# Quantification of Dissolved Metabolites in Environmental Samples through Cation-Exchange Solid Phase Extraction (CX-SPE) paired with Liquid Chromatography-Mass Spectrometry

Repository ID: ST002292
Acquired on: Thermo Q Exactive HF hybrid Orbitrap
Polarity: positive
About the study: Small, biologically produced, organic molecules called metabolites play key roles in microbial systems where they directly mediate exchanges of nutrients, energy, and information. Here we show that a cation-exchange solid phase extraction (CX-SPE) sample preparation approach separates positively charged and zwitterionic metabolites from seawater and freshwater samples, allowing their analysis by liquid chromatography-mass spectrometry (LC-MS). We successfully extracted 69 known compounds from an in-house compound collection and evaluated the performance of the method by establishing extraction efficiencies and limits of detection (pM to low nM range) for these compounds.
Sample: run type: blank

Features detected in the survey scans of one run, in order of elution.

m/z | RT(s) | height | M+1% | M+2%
227.176 | 1232 | 2.5e4 | - | -
82.946 | 1232 | 2.1e4 | - | -
164.930 | 1237 | 5.3e4 | - | -
180.102 | 1238 | 1.6e4 | - | -
268.894 | 1243 | 3.4e4 | - | -
402.883 | 1244 | 3.2e4 | - | -
244.906 | 1244 | 2.7e4 | - | -
139.123 | 1245 | 1.2e5 | 10 | -
326.852 | 1245 | 1.9e4 | - | -
296.053 | 1248 | 4.1e4 | - | -
300.885 | 1248 | 3.2e4 | - | -
270.885 | 1249 | 1.2e5 | - | -
184.920 | 1249 | 3.4e4 | - | -
380.900 | 1249 | 2.9e4 | - | -
186.912 | 1250 | 4.7e4 | - | -
402.016 | 1252 | 2.2e4 | - | -
332.869 | 1252 | 2.2e4 | - | -
380.875 | 1253 | 3.5e4 | - | -
262.872 | 1253 | 2.3e4 | - | -
328.844 | 1253 | 2.0e4 | - | -
242.908 | 1253 | 1.6e4 | - | -
424.865 | 1254 | 2.4e4 | - | -
118.069 | 1256 | 1.7e4 | - | -
184.181 | 1258 | 2.9e4 | - | -
270.909 | 1260 | 1.7e4 | - | -
120.024 | 1262 | 1.9e4 | - | -
202.934 | 1262 | 3.0e4 | - | -
240.919 | 1263 | 2.6e4 | - | -
146.926 | 1263 | 2.2e4 | - | -
139.018 | 1264 | 1.5e5 | - | -
161.050 | 1265 | 2.7e4 | - | -
222.950 | 1265 | 1.8e4 | - | -
129.957 | 1266 | 3.9e4 | - | -
181.034 | 1269 | 9.9e4 | - | -
119.040 | 1269 | 2.5e4 | - | -
464.884 | 1269 | 2.3e4 | - | -
203.956 | 1269 | 1.9e4 | - | -
292.876 | 1270 | 4.7e4 | - | -
486.865 | 1270 | 1.7e4 | - | -
97.992 | 1271 | 1.4e5 | - | -
116.002 | 1272 | 2.0e4 | - | -
290.884 | 1275 | 3.1e4 | - | -
212.212 | 1275 | 2.7e4 | - | -
220.926 | 1275 | 1.9e4 | - | -
180.982 | 1275 | 1.8e4 | - | -
103.956 | 1275 | 1.6e4 | - | -
157.029 | 1276 | 1.8e4 | - | -
416.842 | 1276 | 1.6e4 | - | -
162.929 | 1277 | 3.3e4 | - | -
296.045 | 1277 | 1.9e4 | - | -
164.067 | 1277 | 1.7e4 | - | -
208.939 | 1278 | 2.2e4 | - | -
212.936 | 1278 | 1.6e4 | - | -
78.956 | 1279 | 4.4e4 | - | -
526.884 | 1279 | 2.2e4 | - | -
356.856 | 1280 | 1.6e4 | - | -
145.076 | 1281 | 1.6e5 | - | -
340.883 | 1281 | 8.3e4 | - | -
310.877 | 1281 | 7.9e4 | - | -
548.866 | 1283 | 1.6e4 | - | -
130.958 | 1284 | 2.5e4 | - | -
96.958 | 1286 | 2.2e4 | - | -
180.045 | 1287 | 5.6e4 | - | -
250.892 | 1287 | 5.3e4 | - | -
318.901 | 1288 | 5.8e4 | - | -
121.967 | 1288 | 2.2e4 | - | -
232.912 | 1288 | 2.2e4 | - | -
374.904 | 1288 | 1.6e4 | - | -
294.952 | 1289 | 3.3e4 | - | -
286.859 | 1289 | 2.5e4 | - | -
144.077 | 1291 | 1.6e5 | - | -
168.113 | 1291 | 1.4e5 | - | -
145.097 | 1291 | 1.3e5 | - | -
123.092 | 1291 | 1.3e5 | - | -
141.102 | 1291 | 1.2e5 | - | -
82.066 | 1291 | 1.2e5 | - | -
102.067 | 1291 | 1.2e5 | - | -
139.087 | 1291 | 1.0e5 | - | -
141.113 | 1291 | 9.6e4 | - | -
98.097 | 1291 | 9.5e4 | - | -
195.124 | 1291 | 7.8e4 | - | -
143.118 | 1291 | 6.6e4 | - | -
91.051 | 1291 | 5.5e4 | - | -
